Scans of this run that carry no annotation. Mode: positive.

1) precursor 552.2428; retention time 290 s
155.1206|32
165.0468|35
187.0345|37
187.0590|32
194.9877|34
215.0593|35
229.0732|32
239.0583|31
240.0562|35
241.0731|46
251.2031|57
259.0843|30
269.1772|36
281.0955|40
283.1744|33
301.9880|31
320.1520|34
337.0647|37
339.1432|30
366.0720|37
377.2234|37
392.0923|38
478.2289|31
502.2014|50
503.2012|33
534.2234|86
535.2198|100
536.3211|31

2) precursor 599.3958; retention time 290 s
67.9743|10
86.9573|8
155.1092|9
165.0213|8
166.1005|8
170.0878|8
207.0991|37
208.1040|18
229.0699|8
236.1291|10
269.1022|8
291.1553|11
292.1960|12
293.2003|8
307.1519|9
309.2040|100
309.2865|8
310.2043|81
311.2127|51
312.1066|13
312.2230|9
313.1740|38
314.1803|15
330.0761|9
372.1199|10
495.1206|8
536.2197|8
561.3724|8

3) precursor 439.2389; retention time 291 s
105.0646|49
107.0892|52
137.1289|51
145.1039|51
155.1070|49
168.0513|60
172.0578|52
179.1482|56
192.1083|48
194.0632|65
198.0868|47
207.1761|100
209.0478|51
211.0624|55
217.1109|48
221.1568|60
229.0765|57
258.0281|51
259.0808|53
272.0511|51
274.0470|56
300.9546|54
306.2038|49
308.0206|48
343.1760|76
386.1880|49
410.1526|54
437.2568|52

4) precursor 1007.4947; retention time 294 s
228.1009|8
259.0790|5
263.0697|16
265.0654|5
266.0355|5
302.1327|4
304.0686|7
330.0900|5
337.0667|5
429.2069|5
430.2048|6
460.2199|8
461.2204|5
478.2337|100
479.2343|31
480.2289|49
481.2373|20
482.2268|5
498.2640|6
502.1942|10
504.1802|6
504.2128|6
534.2241|16
536.2242|4
552.2339|66
553.2368|16
554.2294|13
555.2327|6

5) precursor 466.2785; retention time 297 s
174.0523|29
179.9639|27
181.1190|29
212.0070|34
214.0837|28
229.0760|39
251.0278|29
272.2379|32
275.2035|100
277.1288|28
299.0861|34
304.1212|35
307.1583|35
325.8411|34
349.1945|32
355.8636|37
371.1677|44
371.9924|29
414.0260|30
414.2650|41
419.2046|36
421.1575|34
427.0390|31
438.2223|32
448.2558|28
451.9371|32
464.1339|36
464.2159|61

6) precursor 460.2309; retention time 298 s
105.0707|25
131.0758|15
135.1207|14
137.0602|26
164.0675|16
168.0595|17
169.0412|15
170.0513|41
171.0379|65
188.0657|40
220.0520|14
222.1612|39
255.0811|22
282.1066|41
354.2418|16
355.2440|25
373.2259|15
407.2120|14
408.2238|19
409.2180|26
415.1311|16
424.2365|15
425.2282|26
426.2250|77
427.2252|17
428.2676|14
458.2500|18
460.2255|100

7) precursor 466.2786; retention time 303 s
466.2711|100

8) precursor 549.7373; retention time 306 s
163.0618|11
179.1430|8
183.0211|6
214.0836|11
223.0327|6
241.0674|9
242.0794|42
243.0881|7
244.0569|10
251.0310|31
268.0237|6
278.1007|6
302.0990|63
303.1028|9
337.0675|14
367.0776|8
378.0720|100
379.0761|18
380.0706|15
392.0816|11
436.1112|6
502.1918|15
503.2052|7
504.2122|17
505.2187|7
534.2202|29
535.2242|12
536.2231|8

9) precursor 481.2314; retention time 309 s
122.0773|17
125.1259|16
147.0416|15
159.1189|15
162.0516|17
165.0724|14
179.1443|24
184.0826|16
185.0829|16
199.1021|16
201.0527|17
206.0293|15
208.0479|16
211.0639|14
222.1599|17
260.0770|15
304.0696|88
305.0722|25
306.0771|24
349.1990|16
366.2166|16
379.0111|16
432.2286|18
460.2211|27
462.2180|16
478.2318|100
479.2364|82
481.2335|36

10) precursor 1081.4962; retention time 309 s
215.0581|3
241.0705|4
242.0794|4
251.0289|4
253.0325|2
302.0998|5
336.0573|3
337.0666|9
338.0662|3
378.0702|10
379.0682|4
380.0711|5
393.0960|2
502.1943|5
504.1989|3
505.2062|2
520.2051|3
534.2210|13
535.2291|5
536.2145|9
537.2330|4
552.2327|100
553.2362|22
554.2302|31
555.2346|8
556.2373|2
568.2175|3

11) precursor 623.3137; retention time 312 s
132.9853|51
161.9857|50
167.0034|52
208.0971|67
208.1201|54
251.0193|52
253.0303|55
315.2119|57
323.7659|57
371.1693|63
372.9847|55
383.1683|52
401.6665|54
422.1489|64
424.0850|54
474.1999|64
490.7475|74
505.1609|56
538.2592|68
552.2316|94
553.2410|68
554.2328|100
559.1689|54
575.2153|81
604.6766|52
620.3868|55
620.4711|58
621.4330|64

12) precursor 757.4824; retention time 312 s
152.0383|5
182.0367|5
201.0446|6
243.0845|6
267.9254|5
291.1972|6
309.2135|5
317.1935|6
325.2068|4
336.0688|6
365.1783|6
383.0475|5
419.2632|6
439.1742|6
445.1284|7
460.9131|5
473.2167|7
476.2039|5
495.2985|5
506.2080|5
552.2414|4
554.2318|5
601.2123|6
699.2368|6
700.1369|5
715.3832|4
753.5427|5
757.4738|100

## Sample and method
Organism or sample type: Cyanobacteria
Instrument: maXis
Preparation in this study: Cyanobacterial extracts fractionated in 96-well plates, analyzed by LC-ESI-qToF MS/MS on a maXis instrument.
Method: LC-ESI-qToF MS/MS, maXis
Title: Cyanobacteria
Repository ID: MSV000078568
